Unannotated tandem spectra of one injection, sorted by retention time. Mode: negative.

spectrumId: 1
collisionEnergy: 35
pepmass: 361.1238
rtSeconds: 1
msms:
- [61.9878, 100]
- [67.2849, 6]
- [89.2789, 5]
- [94.4421, 7]
- [104.8959, 5]
- [119.6801, 6]
- [141.8963, 7]
- [147.3837, 5]
- [151.4463, 5]
- [173.4046, 50]

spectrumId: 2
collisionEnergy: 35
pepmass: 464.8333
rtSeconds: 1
msms:
- [87.0812, 9]
- [260.8719, 100]
- [272.7996, 10]
- [328.8590, 42]
- [396.8474, 16]
- [425.3231, 10]

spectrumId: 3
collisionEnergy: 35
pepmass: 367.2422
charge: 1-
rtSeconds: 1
msms:
- [224.0760, 45]
- [235.2785, 17]
- [261.0342, 19]
- [268.0640, 24]
- [296.0973, 56]
- [324.0916, 100]

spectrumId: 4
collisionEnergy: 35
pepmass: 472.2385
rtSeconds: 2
msms:
- [77.8723, 74]
- [92.0438, 79]
- [168.1714, 81]
- [286.7378, 85]
- [297.3160, 86]
- [303.1061, 84]
- [393.0867, 100]

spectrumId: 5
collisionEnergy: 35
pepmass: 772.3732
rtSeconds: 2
msms:
- [100.9329, 83]
- [103.0276, 25]
- [115.9201, 44]
- [119.8708, 26]
- [143.9601, 30]
- [158.9745, 100]
- [159.9917, 32]
- [282.8036, 44]
- [288.1312, 47]
- [536.2860, 48]
- [560.0348, 43]
- [614.0724, 40]
- [712.4447, 48]
- [714.9804, 43]

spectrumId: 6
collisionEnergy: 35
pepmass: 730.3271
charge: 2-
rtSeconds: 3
msms:
- [158.9747, 19]
- [173.0540, 9]
- [173.3988, 21]
- [173.4082, 100]
- [179.2980, 9]
- [204.4888, 8]
- [212.4845, 8]
- [215.8025, 10]
- [225.7338, 9]
- [295.7780, 9]
- [437.8595, 10]
- [594.3813, 18]
- [684.4314, 30]
- [758.0316, 12]

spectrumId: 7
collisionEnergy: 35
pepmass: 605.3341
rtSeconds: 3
msms:
- [100.9329, 98]
- [107.1133, 27]
- [112.9849, 31]
- [115.9200, 54]
- [158.9747, 100]
- [161.0639, 24]
- [473.8257, 27]
- [486.7064, 26]

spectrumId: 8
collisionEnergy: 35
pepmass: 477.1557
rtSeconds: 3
msms:
- [79.8936, 15]
- [149.0269, 17]
- [223.8672, 27]
- [262.8027, 17]
- [385.7759, 17]
- [477.1565, 100]

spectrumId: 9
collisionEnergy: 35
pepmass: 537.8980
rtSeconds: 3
msms:
- [128.8905, 34]
- [129.9750, 100]
- [186.9079, 36]
- [257.0196, 41]
- [263.3322, 35]
- [309.1314, 43]
- [327.3880, 36]
- [506.2615, 41]

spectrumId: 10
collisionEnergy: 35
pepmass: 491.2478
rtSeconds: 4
msms:
- [80.9479, 8]
- [89.8884, 8]
- [100.9329, 100]
- [113.9798, 7]
- [115.9199, 55]
- [158.9745, 87]
- [174.9365, 8]
- [205.8666, 8]
- [363.8526, 8]
- [422.3106, 9]

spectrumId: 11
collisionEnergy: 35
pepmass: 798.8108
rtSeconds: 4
msms:
- [99.8651, 40]
- [111.9078, 47]
- [118.1269, 54]
- [187.0752, 71]
- [216.8479, 68]
- [254.9153, 100]
- [279.2738, 84]
- [528.5867, 79]
- [544.7319, 82]

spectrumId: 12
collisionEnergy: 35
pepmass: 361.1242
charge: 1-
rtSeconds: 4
msms:
- [61.9878, 100]
- [89.9644, 5]
- [110.9520, 5]
- [145.0054, 5]

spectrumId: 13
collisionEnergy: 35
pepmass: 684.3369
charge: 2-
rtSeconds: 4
msms:
- [120.3377, 14]
- [141.2416, 13]
- [147.2951, 22]
- [147.3040, 24]
- [147.3129, 65]
- [147.3224, 24]
- [147.3318, 17]
- [147.3400, 16]
- [173.4059, 100]
- [218.4865, 16]
- [367.9092, 17]
- [527.7711, 17]
- [660.6492, 15]
- [926.6528, 17]

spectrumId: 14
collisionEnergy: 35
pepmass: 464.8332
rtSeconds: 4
msms:
- [84.9013, 10]
- [260.8720, 100]
- [328.8595, 60]
- [339.2514, 11]
- [379.0998, 12]
- [396.8473, 24]

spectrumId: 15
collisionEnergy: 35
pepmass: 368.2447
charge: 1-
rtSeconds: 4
msms:
- [100.0354, 22]
- [140.8186, 24]
- [224.0756, 78]
- [268.0664, 20]
- [269.8499, 22]
- [277.9937, 23]
- [296.0964, 43]
- [298.9832, 20]
- [324.0920, 100]
- [345.9962, 21]

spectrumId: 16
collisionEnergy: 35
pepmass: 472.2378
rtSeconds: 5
msms:
- [67.5664, 11]
- [80.1504, 10]
- [84.2672, 13]
- [100.6084, 13]
- [112.6112, 13]
- [151.4570, 12]
- [172.1733, 12]
- [173.4043, 100]
- [239.6638, 13]
- [470.1219, 14]

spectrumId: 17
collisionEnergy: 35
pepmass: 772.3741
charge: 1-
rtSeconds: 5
msms:
- [100.9328, 58]
- [115.9200, 61]
- [148.9513, 38]
- [158.9744, 100]
- [207.9646, 46]
- [250.8837, 48]
- [263.9920, 44]
- [290.3105, 51]
- [298.2486, 49]

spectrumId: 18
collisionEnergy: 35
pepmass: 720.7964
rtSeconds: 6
msms:
- [89.0152, 87]
- [211.9552, 78]
- [312.8748, 97]
- [421.7007, 84]
- [448.8488, 100]
- [527.9549, 92]
- [638.0590, 79]

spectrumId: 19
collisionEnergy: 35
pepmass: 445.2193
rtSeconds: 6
msms:
- [68.9952, 43]
- [104.9532, 7]
- [111.0674, 4]
- [112.9849, 100]
- [163.0446, 4]
- [192.9837, 5]
- [241.2197, 4]
- [248.2235, 5]
- [285.1801, 5]
- [440.9672, 5]

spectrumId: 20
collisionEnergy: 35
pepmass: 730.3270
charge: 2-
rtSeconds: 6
msms:
- [147.2900, 15]
- [147.2986, 20]
- [147.3083, 57]
- [147.3182, 33]
- [147.3276, 28]
- [147.3359, 16]
- [158.9747, 14]
- [173.4048, 100]
- [284.4973, 14]
- [462.2836, 20]
- [683.5095, 14]
- [684.4297, 27]
- [916.8393, 15]
- [1133.3489, 16]

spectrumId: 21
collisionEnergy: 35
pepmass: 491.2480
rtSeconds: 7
msms:
- [68.8976, 5]
- [100.9330, 100]
- [115.9200, 53]
- [123.1490, 7]
- [158.9745, 80]
- [219.2645, 7]
- [219.7525, 6]
- [251.7846, 6]
- [297.0562, 8]
- [322.8336, 7]
- [341.9645, 7]

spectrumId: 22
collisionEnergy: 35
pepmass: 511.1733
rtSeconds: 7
msms:
- [70.8984, 24]
- [102.9562, 99]
- [112.9855, 26]
- [158.9740, 36]
- [163.1844, 27]
- [211.9009, 27]
- [238.9304, 54]
- [308.1606, 27]
- [333.0714, 100]
- [374.8466, 30]
- [401.2751, 26]
- [403.8835, 29]
- [465.1681, 88]

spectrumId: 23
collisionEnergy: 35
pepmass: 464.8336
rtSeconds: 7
msms:
- [119.0574, 11]
- [176.9613, 10]
- [260.8719, 100]
- [283.7859, 10]
- [328.8596, 56]
- [353.1334, 11]
- [358.3160, 11]
- [396.8461, 18]

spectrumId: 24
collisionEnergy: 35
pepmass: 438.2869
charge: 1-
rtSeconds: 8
msms:
- [145.1677, 77]
- [174.0298, 100]
- [241.1873, 79]
- [361.7528, 83]

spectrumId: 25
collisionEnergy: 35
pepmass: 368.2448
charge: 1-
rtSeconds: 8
msms:
- [156.9976, 34]
- [199.0444, 55]
- [224.0757, 100]
- [243.8740, 27]
- [249.3037, 27]
- [296.0969, 99]
- [307.8996, 29]
- [324.0912, 100]

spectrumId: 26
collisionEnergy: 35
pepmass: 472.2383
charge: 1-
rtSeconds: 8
msms:
- [67.8005, 14]
- [79.0266, 13]
- [81.6896, 16]
- [112.4706, 19]
- [128.2049, 14]
- [173.3997, 24]
- [173.4089, 100]
- [185.5762, 13]
- [191.8161, 18]

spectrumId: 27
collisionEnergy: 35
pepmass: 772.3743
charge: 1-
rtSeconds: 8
msms:
- [100.9329, 77]
- [115.9204, 31]
- [119.0486, 32]
- [120.0432, 31]
- [145.0557, 44]
- [151.9468, 43]
- [158.9746, 100]
- [181.8542, 35]
- [192.2179, 39]
- [203.9455, 42]
- [247.7652, 55]
- [449.7654, 44]
- [510.4769, 61]
- [600.9600, 44]

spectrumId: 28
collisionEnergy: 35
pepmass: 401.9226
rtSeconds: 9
msms:
- [90.9567, 74]
- [98.0321, 67]
- [129.9748, 100]
- [179.1565, 64]
- [206.9936, 67]
- [214.0581, 59]
- [249.2049, 56]
- [283.2111, 72]
- [302.1454, 71]
- [364.8121, 60]

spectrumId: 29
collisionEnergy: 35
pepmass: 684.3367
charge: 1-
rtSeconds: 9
msms:
- [104.8508, 100]
- [111.1231, 65]
- [174.0386, 76]
- [204.1390, 79]
- [210.2356, 83]
- [330.1474, 71]

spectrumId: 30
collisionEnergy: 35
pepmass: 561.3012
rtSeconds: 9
msms:
- [78.0395, 39]
- [112.9850, 100]
- [266.9346, 41]
- [268.7811, 49]
- [446.9619, 48]

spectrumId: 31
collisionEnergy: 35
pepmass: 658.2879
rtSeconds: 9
msms:
- [100.9331, 22]
- [105.9425, 9]
- [141.8319, 10]
- [148.9097, 9]
- [158.9745, 11]
- [169.2157, 9]
- [375.2389, 17]
- [462.2858, 13]
- [480.2951, 100]
- [612.3916, 84]

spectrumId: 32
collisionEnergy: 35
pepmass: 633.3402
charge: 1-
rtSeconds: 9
msms:
- [81.3601, 17]
- [85.0953, 15]
- [94.1532, 15]
- [126.9870, 15]
- [141.4598, 17]
- [147.2869, 19]
- [147.2960, 26]
- [147.3047, 51]
- [147.3149, 75]
- [147.3250, 28]
- [147.3326, 26]
- [173.3997, 27]
- [173.4088, 100]
- [339.4125, 18]

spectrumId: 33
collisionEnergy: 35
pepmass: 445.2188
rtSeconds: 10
msms:
- [68.9952, 35]
- [84.0654, 5]
- [104.9529, 5]
- [112.9849, 100]
- [113.0887, 4]
- [119.0282, 5]
- [230.7943, 4]
- [240.9278, 7]
- [244.8849, 5]
- [256.2135, 5]
- [260.8718, 5]
- [288.2852, 5]
- [314.3166, 7]
- [326.2032, 6]

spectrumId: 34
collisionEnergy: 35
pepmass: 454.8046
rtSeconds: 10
msms:
- [107.9863, 30]
- [170.8385, 33]
- [181.0917, 32]
- [260.8713, 89]
- [310.1740, 31]
- [318.8300, 94]
- [391.2310, 96]
- [409.2435, 100]

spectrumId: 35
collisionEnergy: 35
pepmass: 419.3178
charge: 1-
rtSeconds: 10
msms:
- [80.8746, 16]
- [89.0238, 100]
- [104.9200, 19]
- [148.9555, 21]
- [167.0628, 19]
- [177.9852, 17]
- [200.0182, 16]
- [210.8496, 20]
- [287.1664, 17]
- [328.7615, 17]
- [357.2831, 19]

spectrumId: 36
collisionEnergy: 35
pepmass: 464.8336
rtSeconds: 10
msms:
- [72.0003, 11]
- [75.9898, 11]
- [122.9510, 12]
- [260.8718, 100]
- [268.3285, 11]
- [304.8036, 11]
- [314.9854, 10]
- [328.8592, 60]
- [362.4025, 13]
- [372.7940, 11]
- [396.8468, 28]
- [423.8796, 10]

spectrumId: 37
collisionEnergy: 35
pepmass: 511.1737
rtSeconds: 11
msms:
- [73.9790, 28]
- [88.9575, 31]
- [102.9562, 100]
- [112.9850, 44]
- [113.0318, 29]
- [158.9744, 33]
- [223.9065, 28]
- [238.9299, 70]
- [306.8256, 28]
- [311.2856, 29]
- [315.0609, 42]
- [328.2648, 29]
- [333.0724, 85]
- [465.1677, 52]

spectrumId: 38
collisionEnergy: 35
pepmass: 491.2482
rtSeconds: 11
msms:
- [100.9330, 100]
- [115.9200, 54]
- [158.9746, 92]
- [166.0893, 11]
- [180.8423, 7]
- [355.2834, 8]
- [358.0389, 8]

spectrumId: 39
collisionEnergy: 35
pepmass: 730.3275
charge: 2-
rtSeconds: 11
msms:
- [158.9742, 31]
- [173.4006, 88]
- [173.4103, 100]
- [377.2771, 17]
- [462.1543, 17]
- [462.2861, 26]
- [497.7481, 20]
- [552.3333, 26]
- [604.7341, 17]
- [684.4303, 39]
- [708.7803, 19]
- [855.1799, 18]
- [1192.7167, 17]
- [1248.7512, 19]

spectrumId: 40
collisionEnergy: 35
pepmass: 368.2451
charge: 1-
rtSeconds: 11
msms:
- [79.9888, 14]
- [82.8792, 17]
- [88.9938, 15]
- [165.0503, 16]
- [179.1247, 17]
- [183.0495, 34]
- [224.0758, 44]
- [296.0962, 44]
- [324.0917, 100]

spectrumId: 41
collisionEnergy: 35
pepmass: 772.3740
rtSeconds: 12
msms:
- [100.9329, 53]
- [102.9560, 31]
- [104.8637, 33]
- [111.0235, 36]
- [115.9200, 50]
- [144.8290, 39]
- [158.9743, 100]
- [221.1490, 40]
- [259.8787, 53]
- [289.1352, 52]
- [308.7463, 54]
- [354.1906, 57]
- [447.4651, 46]
- [713.1738, 49]

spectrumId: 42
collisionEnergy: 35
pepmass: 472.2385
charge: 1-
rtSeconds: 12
msms:
- [71.9512, 87]
- [97.1187, 86]
- [116.9071, 94]
- [137.0118, 99]
- [169.0209, 81]
- [176.2028, 86]
- [210.0639, 97]
- [241.8926, 84]
- [271.1045, 100]
- [324.8747, 91]

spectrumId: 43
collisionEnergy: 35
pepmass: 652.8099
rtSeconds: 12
msms:
- [79.0079, 91]
- [94.0407, 84]
- [104.8694, 72]
- [112.8653, 89]
- [214.8661, 86]
- [229.7753, 91]
- [452.1962, 87]
- [538.9942, 100]
- [541.0907, 81]
- [559.1977, 97]

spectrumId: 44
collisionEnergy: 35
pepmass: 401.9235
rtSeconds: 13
msms:
- [129.9751, 100]
- [131.9216, 51]
- [152.9377, 43]
- [153.1862, 45]
- [155.0089, 34]
- [203.2592, 39]
- [248.1178, 48]
- [265.8877, 63]
- [333.3433, 41]
- [370.8544, 45]
- [377.4078, 42]
- [392.4430, 40]

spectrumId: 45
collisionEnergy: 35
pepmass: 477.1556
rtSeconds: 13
msms:
- [89.9263, 17]
- [145.8225, 17]
- [180.0263, 14]
- [302.9720, 15]
- [403.3818, 13]
- [406.3623, 16]
- [438.0215, 15]
- [442.1041, 17]
- [477.1561, 100]

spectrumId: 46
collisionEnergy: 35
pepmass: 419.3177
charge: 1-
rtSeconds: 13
msms:
- [89.0238, 100]
- [114.1069, 23]
- [148.9560, 30]
- [268.8226, 21]
- [357.2814, 40]

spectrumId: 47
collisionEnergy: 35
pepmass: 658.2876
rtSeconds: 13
msms:
- [90.8935, 6]
- [100.9330, 15]
- [138.8471, 7]
- [158.9746, 25]
- [190.8053, 8]
- [208.8597, 7]
- [375.2375, 24]
- [480.2952, 100]
- [511.8849, 7]
- [612.3915, 65]

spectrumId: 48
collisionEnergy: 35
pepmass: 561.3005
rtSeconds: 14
msms:
- [86.0182, 59]
- [89.9591, 63]
- [104.9156, 62]
- [112.9852, 100]
- [136.1691, 71]
- [150.0051, 65]
- [306.7638, 84]
- [344.8137, 70]
- [384.6981, 72]

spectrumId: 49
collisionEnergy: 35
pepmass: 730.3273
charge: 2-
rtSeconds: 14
msms:
- [158.9746, 20]
- [173.4031, 100]
- [173.4122, 15]
- [222.5415, 10]
- [336.3506, 9]
- [498.4370, 9]
- [512.1774, 10]
- [552.3344, 17]
- [594.3806, 17]
- [599.5275, 11]
- [684.4317, 27]
- [718.4526, 12]
- [816.3608, 9]
- [1437.3242, 12]

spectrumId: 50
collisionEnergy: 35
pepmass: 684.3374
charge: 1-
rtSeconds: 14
msms:
- [112.9848, 100]
- [118.1487, 41]
- [173.1999, 42]
- [243.1098, 42]
- [273.9054, 38]
- [279.3474, 45]
- [312.1903, 40]
- [331.0095, 38]
- [377.9100, 40]
- [415.9149, 38]
- [424.0427, 37]
- [451.1286, 48]
- [579.7829, 42]
- [629.6640, 38]

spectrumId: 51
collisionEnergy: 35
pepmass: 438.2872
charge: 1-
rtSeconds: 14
msms:
- [65.4249, 10]
- [72.9309, 11]
- [73.7323, 12]
- [81.0799, 11]
- [97.0593, 12]
- [173.4042, 100]
- [281.4999, 11]

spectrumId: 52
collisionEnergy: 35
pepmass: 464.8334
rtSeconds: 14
msms:
- [112.8477, 12]
- [241.8682, 11]
- [246.0998, 11]
- [260.8719, 100]
- [284.3465, 12]
- [308.7415, 11]
- [328.8587, 65]
- [350.2684, 13]
- [396.8456, 18]

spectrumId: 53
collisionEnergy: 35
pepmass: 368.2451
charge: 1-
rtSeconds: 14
msms:
- [82.9069, 23]
- [129.9750, 19]
- [224.0756, 58]
- [296.0969, 67]
- [324.0916, 100]
- [324.3478, 24]
- [333.0823, 21]

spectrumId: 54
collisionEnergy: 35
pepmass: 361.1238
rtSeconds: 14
msms:
- [61.9878, 100]
- [89.0236, 5]
- [112.8760, 5]
- [179.0099, 5]

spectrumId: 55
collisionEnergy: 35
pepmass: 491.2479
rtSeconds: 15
msms:
- [87.0876, 8]
- [92.9743, 9]
- [100.9330, 95]
- [115.9200, 67]
- [130.9973, 9]
- [158.9745, 100]
- [239.9016, 9]
- [249.2744, 9]
- [291.2984, 8]
- [458.2954, 10]

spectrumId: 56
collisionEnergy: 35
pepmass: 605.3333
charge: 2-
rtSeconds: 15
msms:
- [115.9200, 8]
- [158.9744, 22]
- [161.6413, 7]
- [173.4067, 100]
- [268.1017, 8]
- [275.4195, 8]
- [368.5670, 8]
- [416.9005, 8]
- [548.1378, 9]
- [572.6569, 8]
- [852.9116, 8]
- [917.8699, 7]
- [1011.1874, 8]
- [1093.6982, 9]

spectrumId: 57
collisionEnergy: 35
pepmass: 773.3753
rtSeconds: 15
msms:
- [100.9329, 100]
- [116.1237, 43]
- [117.9543, 59]
- [137.0454, 53]
- [158.9746, 67]
- [162.0920, 59]
- [177.0162, 75]
- [197.1446, 58]
- [198.0901, 65]
- [266.8273, 73]
- [320.3767, 77]
- [516.9344, 71]
- [693.9879, 79]
- [737.5837, 77]

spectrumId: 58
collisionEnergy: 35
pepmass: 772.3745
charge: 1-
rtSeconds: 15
msms:
- [115.9201, 98]
- [147.0255, 57]
- [158.9745, 100]
- [195.7721, 61]
- [230.9424, 62]
- [297.0575, 68]
- [357.1534, 61]
- [373.1019, 66]
- [395.9934, 70]
- [413.0081, 79]
- [478.9573, 70]
- [510.1465, 61]
- [530.6448, 94]
- [667.6795, 84]

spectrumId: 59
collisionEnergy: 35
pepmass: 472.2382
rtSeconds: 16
msms:
- [112.9043, 89]
- [122.1547, 79]
- [138.0258, 84]
- [169.9008, 78]
- [213.8807, 100]
- [219.1668, 77]
- [237.1168, 79]
- [251.9952, 73]
- [346.2556, 80]
- [358.8742, 78]
- [409.4373, 89]
- [452.9285, 80]

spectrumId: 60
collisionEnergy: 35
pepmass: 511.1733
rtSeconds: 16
msms:
- [102.9562, 93]
- [110.9724, 24]
- [112.9849, 34]
- [225.8323, 25]
- [238.8693, 31]
- [238.9298, 41]
- [239.7675, 23]
- [306.9172, 29]
- [315.0623, 28]
- [333.0719, 100]
- [374.8445, 33]
- [465.1678, 39]

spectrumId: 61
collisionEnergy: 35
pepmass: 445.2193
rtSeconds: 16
msms:
- [68.9952, 40]
- [78.1110, 5]
- [104.9535, 8]
- [112.9849, 100]
- [157.9792, 5]
- [228.8264, 5]
- [229.9009, 6]
- [246.9741, 5]
- [267.2329, 6]
- [436.6875, 5]

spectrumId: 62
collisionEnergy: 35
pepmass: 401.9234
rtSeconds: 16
msms:
- [70.9020, 26]
- [82.9335, 27]
- [84.0073, 29]
- [129.9750, 100]
- [144.8509, 26]
- [209.8652, 30]
- [275.3393, 28]
- [281.1205, 28]
- [381.1319, 29]

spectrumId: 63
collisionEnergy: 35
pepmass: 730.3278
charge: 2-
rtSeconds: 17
msms:
- [135.6165, 11]
- [158.9746, 31]
- [173.4012, 100]
- [173.4110, 78]
- [210.2422, 12]
- [317.1094, 13]
- [355.0532, 13]
- [462.8969, 15]
- [594.3798, 23]
- [670.1133, 15]
- [684.4302, 21]
- [802.5535, 14]
- [1067.6434, 16]
- [1212.1088, 19]

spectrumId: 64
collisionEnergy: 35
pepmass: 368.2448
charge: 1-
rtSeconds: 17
msms:
- [61.0907, 18]
- [79.0179, 20]
- [104.8478, 27]
- [179.7933, 19]
- [199.0444, 40]
- [224.0761, 76]
- [225.2161, 18]
- [254.0500, 22]
- [264.0364, 23]
- [268.0657, 25]
- [270.9786, 23]
- [296.0970, 66]
- [324.0909, 100]

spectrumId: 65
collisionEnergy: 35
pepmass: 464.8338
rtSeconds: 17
msms:
- [122.9265, 8]
- [180.1009, 11]
- [184.0616, 9]
- [192.9879, 10]
- [260.8718, 100]
- [287.1714, 10]
- [328.8589, 36]
- [393.2502, 10]
- [396.8458, 19]

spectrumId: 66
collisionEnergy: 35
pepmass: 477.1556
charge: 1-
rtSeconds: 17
msms:
- [72.9207, 21]
- [79.9101, 20]
- [159.1348, 19]
- [165.0286, 19]
- [227.9010, 23]
- [309.7586, 19]
- [386.7655, 21]
- [477.1556, 100]

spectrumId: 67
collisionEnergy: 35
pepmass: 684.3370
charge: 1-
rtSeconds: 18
msms:
- [101.9631, 42]
- [112.9848, 100]
- [143.9581, 34]
- [159.0916, 37]
- [204.1111, 35]

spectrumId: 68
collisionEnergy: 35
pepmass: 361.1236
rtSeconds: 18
msms:
- [61.9878, 100]
- [105.9009, 5]
- [120.0019, 6]
- [135.9543, 7]
- [205.2493, 5]
- [216.1845, 6]
- [319.9334, 5]

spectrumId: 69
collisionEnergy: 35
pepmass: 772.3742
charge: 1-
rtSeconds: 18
msms:
- [92.8948, 24]
- [93.0661, 21]
- [95.8996, 27]
- [98.9973, 27]
- [100.9328, 65]
- [115.9199, 50]
- [120.0861, 30]
- [158.9745, 100]
- [228.9782, 54]
- [295.3625, 47]
- [324.2283, 55]
- [343.6562, 48]
- [450.8232, 55]
- [580.3017, 58]

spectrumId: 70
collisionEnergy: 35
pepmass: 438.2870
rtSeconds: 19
msms:
- [106.0023, 79]
- [143.8508, 87]
- [167.1093, 84]
- [185.0723, 82]
- [235.9430, 92]
- [362.8100, 100]

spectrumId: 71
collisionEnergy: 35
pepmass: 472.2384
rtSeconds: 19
msms:
- [97.9598, 79]
- [151.1593, 82]
- [223.9870, 90]
- [344.0472, 87]
- [354.3683, 95]
- [393.8214, 100]
- [435.7972, 94]
- [438.7764, 91]
- [445.4659, 94]

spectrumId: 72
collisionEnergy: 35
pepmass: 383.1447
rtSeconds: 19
msms:
- [84.0086, 100]
- [84.1131, 58]
- [246.8833, 60]
- [316.7102, 52]
- [338.0118, 62]
- [366.0769, 59]

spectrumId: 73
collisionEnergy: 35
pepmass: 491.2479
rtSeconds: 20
msms:
- [99.9248, 7]
- [100.9330, 100]
- [115.9200, 56]
- [158.9745, 93]
- [191.1438, 8]
- [210.1072, 8]
- [212.0098, 9]
- [337.9362, 8]

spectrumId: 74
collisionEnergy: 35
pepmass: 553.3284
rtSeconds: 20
msms:
- [100.9333, 85]
- [115.9200, 71]
- [130.8821, 61]
- [142.0115, 59]
- [158.9748, 100]
- [256.2313, 55]
- [301.9154, 67]
- [534.6417, 61]

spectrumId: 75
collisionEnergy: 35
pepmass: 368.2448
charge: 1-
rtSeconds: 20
msms:
- [94.0231, 27]
- [133.0487, 20]
- [135.8250, 22]
- [155.1317, 22]
- [199.0438, 26]
- [268.0648, 24]
- [296.0966, 33]
- [324.0914, 100]

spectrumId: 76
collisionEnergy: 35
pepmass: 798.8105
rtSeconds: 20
msms:
- [98.0973, 38]
- [105.1153, 48]
- [243.2174, 79]
- [322.9017, 100]
- [350.3138, 86]
- [390.8913, 94]
- [693.2822, 89]

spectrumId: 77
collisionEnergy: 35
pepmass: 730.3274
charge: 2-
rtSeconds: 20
msms:
- [147.2998, 17]
- [147.3093, 52]
- [147.3183, 30]
- [147.3280, 20]
- [147.3369, 16]
- [158.9745, 31]
- [173.4069, 100]
- [242.8878, 15]
- [412.1888, 16]
- [496.2002, 15]
- [552.3320, 21]
- [594.3829, 20]
- [684.4282, 20]
- [943.1392, 18]

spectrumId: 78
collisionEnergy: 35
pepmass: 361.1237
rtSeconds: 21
msms:
- [61.9878, 100]
- [122.3749, 6]
- [164.4551, 6]
- [173.3999, 13]
- [173.4091, 37]
- [175.5705, 5]
- [176.3675, 5]
- [218.7381, 6]
- [260.8859, 6]
- [358.7955, 6]

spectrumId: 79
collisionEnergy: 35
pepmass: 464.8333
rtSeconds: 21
msms:
- [77.8720, 11]
- [89.1162, 10]
- [125.8884, 9]
- [187.1333, 10]
- [260.8716, 100]
- [328.8585, 42]
- [379.3327, 10]
- [396.8469, 19]

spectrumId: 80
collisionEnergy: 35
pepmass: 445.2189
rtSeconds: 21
msms:
- [68.9952, 35]
- [75.0466, 5]
- [112.9849, 100]
- [304.9223, 5]
- [318.2588, 5]
- [358.1262, 4]

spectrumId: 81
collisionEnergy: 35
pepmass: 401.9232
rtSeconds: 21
msms:
- [76.3051, 8]
- [88.8034, 9]
- [96.3245, 9]
- [109.3401, 8]
- [111.8895, 7]
- [122.1851, 8]
- [122.3516, 9]
- [129.9751, 32]
- [140.4994, 10]
- [173.4050, 100]
- [203.5365, 8]
- [209.4824, 8]
- [245.6255, 9]
- [313.8638, 8]

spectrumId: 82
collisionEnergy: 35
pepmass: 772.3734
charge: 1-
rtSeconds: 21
msms:
- [97.0329, 26]
- [100.9330, 100]
- [106.0649, 33]
- [115.9199, 95]
- [125.9197, 34]
- [158.9745, 85]
- [435.8010, 48]
- [462.2856, 75]

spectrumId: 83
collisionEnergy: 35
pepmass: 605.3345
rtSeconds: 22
msms:
- [99.0121, 41]
- [100.9331, 100]
- [115.9200, 85]
- [158.9746, 76]
- [290.8989, 36]
- [353.7710, 37]
- [460.8703, 37]
- [553.1669, 43]
- [571.5004, 40]
- [585.0356, 39]

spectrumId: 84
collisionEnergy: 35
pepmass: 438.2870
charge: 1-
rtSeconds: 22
msms:
- [69.0294, 82]
- [90.8767, 73]
- [133.8890, 83]
- [172.0993, 82]
- [279.9068, 83]
- [346.0913, 100]
- [415.8434, 89]

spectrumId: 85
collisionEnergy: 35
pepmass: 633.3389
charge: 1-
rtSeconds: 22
msms:
- [83.8979, 85]
- [241.0283, 90]
- [333.1638, 97]
- [399.3918, 90]
- [455.8922, 86]
- [534.3007, 100]

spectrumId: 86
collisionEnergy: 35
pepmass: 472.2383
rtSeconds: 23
msms:
- [79.0847, 79]
- [96.1038, 81]
- [210.2669, 80]
- [264.3282, 86]
- [298.1857, 86]
- [305.8845, 84]
- [407.7333, 100]

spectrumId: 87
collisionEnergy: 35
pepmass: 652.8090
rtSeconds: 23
msms:
- [134.1713, 90]
- [244.8856, 100]
- [379.8564, 89]
- [441.2803, 89]
- [521.1182, 89]

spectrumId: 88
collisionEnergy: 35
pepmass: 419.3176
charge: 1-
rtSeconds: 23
msms:
- [74.0464, 15]
- [89.0238, 100]
- [91.0314, 16]
- [104.9139, 24]
- [148.9562, 27]
- [158.0775, 16]
- [258.2314, 19]
- [269.8112, 16]
- [357.2810, 21]

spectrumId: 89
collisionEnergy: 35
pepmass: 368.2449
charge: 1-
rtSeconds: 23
msms:
- [104.8982, 16]
- [119.1150, 14]
- [183.0495, 15]
- [224.0759, 54]
- [296.0967, 40]
- [324.0916, 100]
- [347.8698, 14]

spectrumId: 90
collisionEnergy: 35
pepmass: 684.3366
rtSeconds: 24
msms:
- [80.0148, 28]
- [104.8658, 30]
- [112.9848, 100]
- [124.0263, 27]
- [196.8970, 35]
- [520.9887, 29]
- [560.6270, 28]

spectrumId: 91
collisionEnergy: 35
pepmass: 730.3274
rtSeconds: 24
msms:
- [92.8889, 74]
- [93.9038, 67]
- [96.9534, 65]
- [126.0012, 71]
- [158.9752, 100]
- [324.7753, 75]
- [341.2281, 81]
- [350.2714, 77]
- [401.8956, 93]
- [420.2102, 70]
- [462.2872, 82]

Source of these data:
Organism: Homo sapiens
Acquired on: Obitrap ID-X Tribrid
Run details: decomposition stage: Skeletonised; time: 219 days post-mortem; method: HILIC, negative ESI, metabolomics; material: tibial bone; clinical group: deceased body donor
Dataset: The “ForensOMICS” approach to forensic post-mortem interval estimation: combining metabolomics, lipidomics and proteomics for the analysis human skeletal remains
